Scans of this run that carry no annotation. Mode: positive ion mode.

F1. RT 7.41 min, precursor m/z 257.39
79.13 12
83.13 16
107.19 13
109.17 14
111.15 25
119.20 33
123.17 6
133.23 25
137.23 17
147.23 13
161.26 55
165.25 16
179.28 100
189.28 14
193.24 7
197.31 14
207.31 39
225.34 21

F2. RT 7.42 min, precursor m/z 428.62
273.38 36
287.41 32
301.41 39
315.43 40
319.43 37
333.46 64
351.49 41
361.49 57
365.52 36
375.52 32
379.48 28
379.51 70
393.54 100
393.58 27
411.57 76
428.62 27
428.71 19

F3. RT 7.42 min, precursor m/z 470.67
315.44 31
343.46 36
357.49 46
361.49 35
375.52 64
385.51 30
393.54 30
403.54 69
403.57 30
407.57 41
417.57 33
417.60 34
421.57 70
435.60 100
435.63 58
453.62 65
453.66 23
470.67 33

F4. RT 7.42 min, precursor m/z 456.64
315.43 35
329.43 36
347.46 41
361.49 67
375.52 42
379.51 52
389.51 64
389.55 43
393.54 42
407.54 82
407.57 40
421.57 100
421.60 75
439.60 81
439.63 42
456.64 37
456.68 17

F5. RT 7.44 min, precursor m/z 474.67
347.46 48
361.49 50
365.48 41
379.51 89
393.51 45
393.54 49
397.54 41
407.54 90
407.57 52
411.57 43
421.57 47
421.60 47
425.56 80
439.60 100
439.63 60
457.62 50
457.66 19
474.72 29
474.76 51

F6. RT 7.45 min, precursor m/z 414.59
259.35 39
277.38 37
287.38 44
291.41 39
305.40 45
319.43 67
337.46 64
347.46 60
347.49 44
351.49 52
365.49 100
379.51 93
379.55 66
397.54 78
397.58 35
414.59 47
414.68 34

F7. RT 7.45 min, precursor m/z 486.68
331.45 46
359.47 49
359.50 41
373.50 51
377.50 40
391.53 72
405.56 43
409.56 45
419.55 98
419.59 60
433.61 53
437.58 100
437.61 47
451.61 94
451.64 86
469.64 65
469.67 30
486.68 28
486.77 31

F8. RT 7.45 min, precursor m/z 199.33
61.09 8
71.12 11
79.13 19
81.15 14
91.14 10
93.16 29
95.18 18
97.16 33
105.17 24
119.20 48
121.22 100
123.20 47
135.25 19
139.25 31
145.25 36
163.27 47
181.30 48

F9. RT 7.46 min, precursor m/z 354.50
217.30 21
231.33 19
262.37 100
277.38 25
290.39 18
294.43 39
305.40 22
305.44 16
319.43 19
319.47 24
322.45 37
337.46 24
337.50 26
354.51 39
354.54 18
354.59 28

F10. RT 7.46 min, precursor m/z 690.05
173.55 3
176.28 16
177.29 2
206.32 3
234.34 1
601.95 23
602.95 11
690.05 100

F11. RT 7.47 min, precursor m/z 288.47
69.14 13
96.18 26
111.15 10
114.20 100
115.19 7
129.22 18
146.26 12
178.30 7
206.32 20
221.34 7
224.35 40
228.39 20
253.39 4
256.41 44
288.47 15
288.48 7

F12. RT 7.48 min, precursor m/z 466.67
81.11 62
91.11 11
117.15 8
139.17 19
140.18 15
141.19 55
173.54 19
183.25 19
219.17 100
309.28 8
311.44 13
357.49 13
371.52 18
389.51 14
389.55 17
399.54 24
401.41 10
417.57 23
431.60 34
431.63 14
435.60 16
449.46 36
449.59 14
449.63 34
466.63 15
466.67 28
466.71 13
466.74 13

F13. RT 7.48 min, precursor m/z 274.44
111.15 11
119.20 7
133.23 7
147.23 7
151.26 9
161.26 34
171.25 4
179.28 91
189.28 33
197.31 10
207.31 56
225.34 100

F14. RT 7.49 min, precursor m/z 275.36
119.20 17
162.26 29
165.25 12
179.28 27
180.29 89
188.29 19
190.28 32
202.29 49
208.31 59
215.32 19
225.34 17
226.34 100
230.35 27
243.31 5
258.37 44
275.40 17
275.49 26

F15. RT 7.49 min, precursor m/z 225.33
55.07 15
91.14 16
95.14 10
99.14 10
105.17 17
109.17 10
111.15 24
119.20 27
133.23 22
147.23 15
151.26 19
161.26 62
165.25 15
179.28 100
189.28 27
207.31 27
225.34 11

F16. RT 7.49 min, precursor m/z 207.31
55.07 27
57.13 30
85.04 96
89.15 51
91.14 42
103.07 18
105.17 42
109.17 26
119.20 69
121.10 10
126.11 23
133.23 49
144.14 19
147.19 25
147.23 67
147.26 30
151.26 29
161.26 81
166.29 87
175.21 11
179.28 88
189.28 58
193.24 19
207.26 22
207.31 100
207.34 26

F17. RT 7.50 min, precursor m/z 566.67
83.17 9
86.15 17
114.20 100
115.21 7
144.24 53
173.54 14
435.58 4
453.61 4
457.60 5
471.63 7
499.66 7
499.69 5
513.68 4
513.72 6
517.68 9
521.56 11
522.57 5
531.71 9
531.75 7
534.73 4
535.72 4
549.74 11
566.67 97

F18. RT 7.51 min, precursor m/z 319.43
171.29 50
185.28 49
199.31 61
213.30 58
213.34 55
227.33 52
231.37 50
259.35 62
259.39 72
287.41 53
301.44 46
302.51 63
319.43 46
319.47 91
319.52 56
319.56 100

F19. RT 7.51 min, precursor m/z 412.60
243.31 18
257.37 39
299.42 36
303.42 42
317.45 55
331.48 39
335.44 37
335.48 39
345.48 53
363.47 44
363.50 62
377.53 100
380.51 36
395.53 49
395.56 98
412.57 50
412.61 38
412.65 18
412.69 25

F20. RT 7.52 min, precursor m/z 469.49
81.11 86
91.11 9
139.17 16
140.18 16
141.17 7
141.19 67
153.21 12
173.54 8
183.25 13
221.17 100
243.31 8
275.37 11
311.28 9
331.45 8
375.52 9
385.38 9
403.41 20
403.54 9
421.57 9
434.62 10
435.60 10
451.46 34
452.47 10
452.61 8
453.62 9
469.49 80
469.63 8
469.73 8

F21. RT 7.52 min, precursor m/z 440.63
285.39 27
299.42 26
327.45 25
331.45 26
345.48 56
359.51 23
363.50 40
373.50 50
377.53 36
387.53 28
391.53 69
405.56 94
405.59 35
408.57 31
423.58 100
440.63 53

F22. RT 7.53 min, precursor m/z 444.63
273.38 32
291.41 42
301.41 37
319.43 50
333.46 42
337.46 33
347.46 30
351.46 28
351.49 59
361.49 39
365.49 32
379.51 85
393.54 47
397.54 68
411.57 100
429.60 37

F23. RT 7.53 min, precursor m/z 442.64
287.41 38
315.44 40
329.46 47
347.46 44
347.49 58
357.49 36
361.49 38
375.52 77
379.55 37
389.55 43
393.51 61
393.54 81
407.54 52
407.57 100
425.57 51
425.60 68
442.73 20

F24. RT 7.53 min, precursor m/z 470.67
81.11 45
141.19 40
221.17 17
223.17 32
315.44 31
329.46 27
343.46 32
357.49 37
361.49 32
375.52 56
389.55 33
393.54 36
403.54 63
407.57 32
417.60 28
421.57 75
435.60 100
435.63 46
453.46 14
453.63 66
453.66 25
470.50 20
470.67 33

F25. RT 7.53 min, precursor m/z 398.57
243.34 41
261.37 37
275.40 39
285.39 33
289.39 44
303.42 66
317.45 38
321.45 56
331.45 57
335.48 47
349.47 82
363.50 91
363.54 39
366.52 30
381.53 100
398.58 44
398.66 36

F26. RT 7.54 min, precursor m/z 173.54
67.12 10
95.18 100
96.18 10
173.27 10
173.30 8
173.54 12

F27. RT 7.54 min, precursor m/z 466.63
81.11 74
139.17 19
140.18 18
141.19 73
173.54 30
219.17 100
371.52 38
383.38 16
389.55 26
399.54 29
401.41 28
403.57 24
413.57 29
417.53 24
417.57 48
431.60 68
434.58 23
434.61 22
435.56 24
449.46 38
449.59 29
449.63 80
449.66 18
466.64 37
466.67 55
466.71 16
466.74 30

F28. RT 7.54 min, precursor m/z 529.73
357.49 30
389.51 29
403.54 51
417.57 44
431.56 36
435.56 43
435.60 58
445.59 57
449.59 49
449.63 31
463.58 55
463.62 93
463.66 21
467.65 30
477.65 59
477.69 37
481.61 43
481.65 77
494.66 19
495.64 73
495.68 100
495.71 35
513.67 34
513.71 36
529.78 19

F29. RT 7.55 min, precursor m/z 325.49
83.13 39
159.24 35
177.27 37
187.26 31
187.30 32
203.31 35
205.29 41
205.33 35
219.32 42
233.31 41
247.34 35
247.38 42
265.37 31
309.44 44
325.45 32
325.58 100

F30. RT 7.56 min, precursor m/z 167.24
55.07 5
57.02 4
79.13 12
85.04 47
93.16 12
95.14 5
97.16 11
103.07 9
107.19 12
109.17 6
121.22 5
125.18 12
139.21 100
149.24 5
167.24 37
167.27 8

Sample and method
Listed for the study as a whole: Synechococcus, environmental samples
MS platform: Orbitrap ID-X
Preparation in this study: Solid-phase extraction (PPL) of marine DOM and algal extracts; LC-MS/MS on Orbitrap ID-X, positive mode, data-dependent MS2.
Extract: PPL solid-phase extraction
Method: Orbitrap ID-X, positive mode, MS2
Study: DOM Interlab-LCMS 2021 - lab13
Tags: DOM, Interlab study
MassIVE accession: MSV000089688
